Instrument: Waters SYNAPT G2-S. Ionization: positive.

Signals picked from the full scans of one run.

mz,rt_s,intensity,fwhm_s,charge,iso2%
124.956,14,3.9e2,24,-,-
277.090,46,2.3e3,12,-,-
332.095,46,1.7e3,29,-,-
158.129,51,2.5e3,32,-,-
170.081,51,2.4e3,28,-,-
146.118,51,2.4e3,17,-,-
156.077,51,2.3e3,22,-,-
247.141,51,2.3e3,17,-,-
152.071,51,2.2e3,17,-,-
255.096,51,1.9e3,22,-,-
231.098,51,1.7e3,13,-,-
198.076,51,1.6e3,13,-,-
155.046,51,1.6e3,17,-,-
158.913,51,1.5e3,17,-,-
156.102,51,1.4e3,25,-,-
172.097,51,1.3e3,28,-,-
114.092,51,1.3e3,17,-,-
146.027,51,9.3e2,17,-,-
142.939,54,2.2e3,17,-,-
173.056,54,1.3e3,17,-,-
185.104,59,2.2e3,25,-,-
136.015,59,2.0e3,15,-,-
132.988,59,1.6e3,20,-,-
229.098,59,1.1e3,20,-,-
173.961,59,8.1e2,16,-,-
261.989,59,6.3e2,20,-,-
250.095,59,6.2e2,24,-,-
168.080,59,5.1e2,16,-,-
158.093,62,1.5e3,28,-,-
230.081,62,1.4e3,20,-,-
349.139,62,1.4e3,20,-,-
350.124,62,1.3e3,20,-,-
156.080,62,1.3e3,15,-,-
332.112,62,1.0e3,20,-,-
331.129,62,9.7e2,16,-,-
202.087,62,8.8e2,28,-,-
254.081,62,4.2e2,20,-,-
137.061,66,2.4e3,36,-,-
141.103,66,2.1e3,25,-,-
194.960,66,1.9e3,15,-,-
163.087,66,1.3e3,20,-,-
171.114,66,1.0e3,23,-,-
354.128,66,8.5e2,20,-,-
193.930,66,7.5e2,33,-,-
124.992,66,6.9e2,20,-,-
222.071,66,4.9e2,23,-,-
181.098,71,2.5e3,28,-,-
303.071,71,2.4e3,20,-,-
168.030,71,2.0e3,20,-,-
217.118,71,1.7e3,28,-,-
194.043,71,1.7e3,16,-,-
236.017,71,1.5e3,23,-,-
384.114,71,1.4e3,48,-,-
276.073,71,1.2e3,20,-,-
229.032,71,1.1e3,28,-,-
283.044,71,4.3e2,21,-,-
187.127,71,4.0e2,15,-,-
183.087,71,3.6e2,21,-,-
169.098,74,2.2e3,16,-,-
325.053,74,2.0e3,33,1,-
119.017,74,1.6e3,12,-,-
442.106,74,1.6e3,16,-,-
281.075,74,1.3e3,21,-,-
230.046,74,5.7e2,20,-,-
162.078,74,3.8e2,48,-,-
227.078,79,1.2e3,20,-,-
213.088,79,7.1e2,21,-,-
389.044,79,5.9e2,25,-,-
117.935,79,4.2e2,20,-,-
245.161,82,2.5e3,13,-,-
151.062,82,2.1e3,16,-,-
185.092,82,1.8e3,20,-,-
260.057,82,1.4e3,41,-,-
222.038,82,1.3e3,16,-,-
164.108,82,1.2e3,20,-,-
156.139,82,1.1e3,28,-,-
309.084,82,3.9e2,48,-,-
173.165,82,3.4e2,15,-,-
104.071,87,2.5e3,15,-,-
110.061,87,2.2e3,20,-,-
175.048,87,2.0e3,15,-,-
143.082,87,1.8e3,23,-,-
185.042,87,1.6e3,28,-,-
237.017,87,8.2e2,15,-,-
143.002,87,7.6e2,20,-,-
311.078,87,6.6e2,31,-,-
149.023,90,2.5e3,16,-,-
413.267,90,9.0e2,33,-,-
300.050,90,6.9e2,20,-,-
190.934,90,6.6e2,28,-,-
126.972,90,4.6e2,40,-,-
359.037,94,2.4e3,12,-,-
148.040,94,2.4e3,20,-,-
379.086,94,2.1e3,36,1,-
341.048,94,2.0e3,12,-,-
143.035,94,1.7e3,20,-,-
195.913,94,1.4e3,36,-,-
232.064,94,1.3e3,12,-,-
137.988,94,1.3e3,44,-,-
113.964,94,1.2e3,53,-,-
